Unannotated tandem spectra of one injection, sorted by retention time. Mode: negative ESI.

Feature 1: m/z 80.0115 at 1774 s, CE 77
(60.993 20),
(61.988 100)

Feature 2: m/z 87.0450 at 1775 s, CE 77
(55.917 12),
(87.045 100)

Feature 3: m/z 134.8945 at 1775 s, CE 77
(61.988 6),
(90.971 3),
(92.066 5),
(99.926 29),
(134.895 100)

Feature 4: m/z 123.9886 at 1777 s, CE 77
(56.995 58),
(59.985 100),
(61.988 85),
(69.034 13),
(82.954 19),
(84.951 8),
(92.065 9),
(104.043 6),
(109.017 11),
(110.864 7)

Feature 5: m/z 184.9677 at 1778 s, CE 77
(56.995 8),
(59.985 4),
(60.993 9),
(61.988 100),
(122.967 6),
(125.097 7),
(184.967 7)

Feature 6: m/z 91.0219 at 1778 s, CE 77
(59.013 25),
(59.967 45),
(65.014 16),
(74.990 100),
(75.962 54),
(80.079 9),
(91.022 34)

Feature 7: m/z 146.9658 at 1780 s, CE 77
(61.988 100)

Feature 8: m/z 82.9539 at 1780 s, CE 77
(66.009 1),
(66.959 16),
(82.954 100)

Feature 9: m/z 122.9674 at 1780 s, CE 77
(56.995 53),
(59.985 100),
(61.988 32),
(82.954 31),
(109.017 9)

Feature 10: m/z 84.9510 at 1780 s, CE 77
(52.961 1),
(68.956 16),
(84.951 100)

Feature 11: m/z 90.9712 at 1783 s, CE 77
(59.013 27),
(59.967 37),
(65.014 37),
(65.994 8),
(74.990 100),
(75.962 40),
(75.965 6),
(90.971 91)

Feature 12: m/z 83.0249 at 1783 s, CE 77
(66.009 5),
(66.959 100),
(83.025 20)

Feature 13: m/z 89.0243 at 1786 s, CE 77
(54.395 15),
(76.500 17),
(89.024 100)

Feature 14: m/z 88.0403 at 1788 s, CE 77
(69.964 8),
(88.040 100)

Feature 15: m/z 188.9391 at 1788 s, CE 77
(56.995 73),
(59.985 100),
(60.988 1),
(71.011 2),
(82.954 3),
(92.067 2),
(100.986 2),
(114.965 5),
(162.960 2),
(175.798 1),
(177.927 1),
(188.939 26)

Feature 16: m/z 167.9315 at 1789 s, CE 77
(56.995 7),
(57.938 2),
(59.985 14),
(60.993 11),
(61.988 100),
(66.959 6),
(79.957 28),
(80.957 4),
(81.953 30),
(81.961 4),
(82.954 64),
(83.894 2),
(98.963 2),
(122.968 8),
(140.978 6),
(148.973 5)

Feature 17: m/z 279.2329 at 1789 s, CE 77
(61.988 12),
(79.838 7),
(104.212 7),
(113.295 8),
(130.686 8),
(154.392 8),
(172.485 7),
(196.346 8),
(279.233 100)

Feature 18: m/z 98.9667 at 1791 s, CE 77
(60.993 100),
(61.988 48)

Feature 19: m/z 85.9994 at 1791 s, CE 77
(68.956 100),
(85.999 66)

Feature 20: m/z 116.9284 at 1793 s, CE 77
(60.993 11),
(61.988 1),
(72.969 2),
(73.029 2),
(99.926 86),
(100.926 10),
(116.928 100)

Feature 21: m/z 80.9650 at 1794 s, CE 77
(61.988 10),
(65.014 6),
(80.965 100)

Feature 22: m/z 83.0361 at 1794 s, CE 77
(66.009 5),
(66.959 100),
(83.036 3)

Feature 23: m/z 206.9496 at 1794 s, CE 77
(56.995 6),
(59.985 7),
(61.988 100),
(78.959 2),
(79.957 2),
(82.954 3),
(92.068 3),
(113.003 2),
(129.044 2),
(148.091 1),
(184.967 2),
(188.940 2),
(206.949 2)

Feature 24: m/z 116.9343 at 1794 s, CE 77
(60.993 13),
(61.988 1),
(72.969 4),
(73.029 2),
(99.926 100),
(100.926 13)

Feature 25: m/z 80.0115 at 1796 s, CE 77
(50.032 20),
(61.988 100),
(65.014 23),
(67.881 28)

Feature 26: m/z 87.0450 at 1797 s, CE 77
(51.899 8),
(87.045 100)

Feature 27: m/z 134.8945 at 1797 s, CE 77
(61.988 5),
(65.998 3),
(99.926 23),
(100.926 5),
(134.895 100)

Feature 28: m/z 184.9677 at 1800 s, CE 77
(56.995 15),
(60.993 9),
(61.988 100),
(92.065 8),
(166.957 11),
(184.967 6)

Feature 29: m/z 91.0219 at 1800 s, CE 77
(59.013 19),
(59.967 32),
(63.945 8),
(65.014 19),
(66.973 8),
(74.990 100),
(75.962 57),
(91.022 22)

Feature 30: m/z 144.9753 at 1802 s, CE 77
(61.988 100)

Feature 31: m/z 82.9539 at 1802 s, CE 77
(66.009 1),
(66.959 17),
(82.954 100)

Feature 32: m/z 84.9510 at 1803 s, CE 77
(68.956 18),
(84.951 100)

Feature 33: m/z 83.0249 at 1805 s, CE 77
(66.009 5),
(66.959 100),
(83.025 11)

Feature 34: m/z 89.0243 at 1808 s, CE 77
(59.013 22),
(68.261 17),
(89.024 100)

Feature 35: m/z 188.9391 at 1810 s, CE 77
(56.995 79),
(59.985 100),
(60.988 2),
(71.011 2),
(76.878 1),
(82.954 4),
(92.064 2),
(113.126 1),
(114.965 4),
(131.860 1),
(162.960 2),
(188.939 28)

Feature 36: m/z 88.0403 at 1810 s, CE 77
(64.151 9),
(72.100 8),
(82.621 9),
(88.040 100)

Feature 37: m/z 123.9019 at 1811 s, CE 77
(50.014 2),
(56.995 18),
(59.985 28),
(61.988 23),
(69.034 4),
(81.022 2),
(81.046 2),
(82.954 6),
(84.951 4),
(109.017 3),
(123.902 100)

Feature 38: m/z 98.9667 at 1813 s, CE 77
(60.993 100),
(75.889 39),
(84.887 45),
(92.064 63),
(96.117 53)

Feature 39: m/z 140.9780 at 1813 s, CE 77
(56.995 25),
(59.985 9),
(60.993 10),
(61.988 29),
(74.990 10),
(74.994 49),
(75.994 12),
(78.919 100),
(82.954 15),
(92.067 9),
(97.929 8),
(112.138 9)

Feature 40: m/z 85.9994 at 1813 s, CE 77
(52.961 7),
(68.956 100),
(80.115 6),
(86.000 67)

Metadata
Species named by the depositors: Mus musculus
Instrument: Thermo Q Exactive Orbitrap
Sample: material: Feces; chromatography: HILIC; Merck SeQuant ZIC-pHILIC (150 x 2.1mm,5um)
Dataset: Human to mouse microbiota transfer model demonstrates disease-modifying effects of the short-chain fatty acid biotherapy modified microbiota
